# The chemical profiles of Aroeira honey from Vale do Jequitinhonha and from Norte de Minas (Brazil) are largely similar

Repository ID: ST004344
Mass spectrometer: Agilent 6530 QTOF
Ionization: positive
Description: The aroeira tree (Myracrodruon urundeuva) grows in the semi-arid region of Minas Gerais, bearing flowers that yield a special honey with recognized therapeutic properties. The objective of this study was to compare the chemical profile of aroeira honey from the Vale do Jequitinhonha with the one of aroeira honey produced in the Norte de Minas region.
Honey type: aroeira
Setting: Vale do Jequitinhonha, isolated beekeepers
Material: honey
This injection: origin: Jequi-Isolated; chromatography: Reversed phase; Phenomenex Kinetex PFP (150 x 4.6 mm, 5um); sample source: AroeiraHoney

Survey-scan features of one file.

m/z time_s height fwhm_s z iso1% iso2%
315.157 254 1.6e3 19 - - -
125.928 254 1.1e3 5 - - -
112.958 254 1.1e3 5 - - -
217.106 254 1.0e3 17 - - -
244.941 255 1.9e3 9 - - -
104.009 255 1.6e3 20 - - -
113.059 255 1.0e3 3 - - -
353.304 255 1.0e3 7 - - -
120.907 256 1.2e3 9 - - -
124.039 257 1.2e3 8 - - -
233.139 257 9.6e2 6 - - -
308.112 257 9.3e2 4 - - -
110.071 258 2.1e3 29 - - -
137.065 258 1.7e3 11 - - -
216.123 258 1.0e3 21 - - -
344.137 258 1.1e3 11 - - -
114.066 259 1.7e3 18 - - -
265.024 260 1.6e3 26 - - -
170.996 260 1.2e3 7 - - -
152.979 261 1.8e3 8 - - -
219.047 261 1.0e3 9 - - -
138.964 262 3.4e3 77 - - -
269.107 263 1.3e3 11 - - -
110.008 263 1.5e3 11 - - -
122.055 263 1.2e3 15 - - -
223.065 263 1.0e3 8 - - -
160.113 263 9.4e2 4 - - -
168.956 263 9.4e2 3 - - -
166.961 264 1.8e3 8 - - -
141.003 264 1.8e3 29 - - -
353.305 264 1.0e3 7 - - -
326.126 265 2.7e3 11 - - -
141.959 265 1.5e3 4 - - -
142.948 265 1.5e3 19 - - -
309.122 265 1.0e3 19 - - -
145.120 266 9.9e2 4 - - -
122.097 266 3.3e3 4 - - -
109.943 266 1.9e3 7 - - -
167.034 267 1.3e3 30 - - -
316.998 267 1.2e3 5 - - -
279.160 267 2.0e3 12 - - -
140.957 268 2.4e3 49 - - -
329.173 268 1.6e3 16 1 37 -
315.161 268 1.5e3 4 - - -
124.040 268 1.5e3 7 - - -
170.998 268 1.2e3 6 - - -
303.146 269 1.1e3 12 - - -
179.071 269 1.3e3 12 - - -
273.186 269 1.1e3 35 - - -
236.148 270 9.9e2 5 - - -
141.957 270 9.3e2 12 - - -
198.931 270 1.3e3 19 - - -
146.062 271 1.1e3 6 - - -
392.289 272 9.9e2 14 - - -
223.064 272 9.3e2 34 - - -
243.942 272 9.2e2 19 - - -
175.920 273 1.7e3 45 - - -
124.967 273 9.3e2 8 - - -
218.931 274 1.1e3 28 - - -
234.907 275 1.0e3 25 - - -
113.000 275 9.7e2 13 - - -
133.930 275 1.3e3 5 - - -
217.109 277 9.6e2 14 - - -
106.973 277 9.8e2 16 - - -
122.967 278 1.7e3 38 - - -
112.957 278 1.3e3 12 - - -
193.930 278 1.6e3 22 - - -
204.055 278 1.0e3 11 - - -
180.975 278 9.3e2 7 - - -
152.903 279 2.9e3 167 - - -
102.944 279 1.8e3 7 - - -
196.952 279 1.1e3 6 - - -
303.143 280 1.1e3 4 - - -
122.056 280 1.1e3 4 - - -
207.034 280 1.1e3 8 - - -
119.035 281 1.2e3 5 - - -
132.003 281 1.0e3 9 - - -
382.148 281 1.8e3 41 - - -
445.797 281 1.5e3 19 - - -
116.929 281 1.2e3 4 - - -
170.996 281 1.1e3 6 - - -
105.035 282 1.5e3 12 - - -
114.951 282 9.9e2 4 - - -
233.139 283 1.3e3 6 - - -
234.910 283 1.0e3 8 - - -
255.266 284 1.1e3 6 - - -
328.129 285 1.7e3 6 - - -
100.932 286 1.9e3 22 - - -
234.906 286 1.0e3 4 - - -
150.114 286 9.5e2 4 - - -
230.141 286 2.1e3 6 - - -
165.056 286 1.3e3 7 - - -
204.054 286 1.1e3 4 - - -
233.137 287 1.1e3 10 - - -
414.270 288 1.8e3 43 - - -
248.149 288 1.6e3 5 - - -
125.928 288 1.1e3 3 - - -
230.139 288 2.9e3 25 - - -
126.968 288 1.2e3 9 - - -
315.160 288 1.2e3 17 - - -
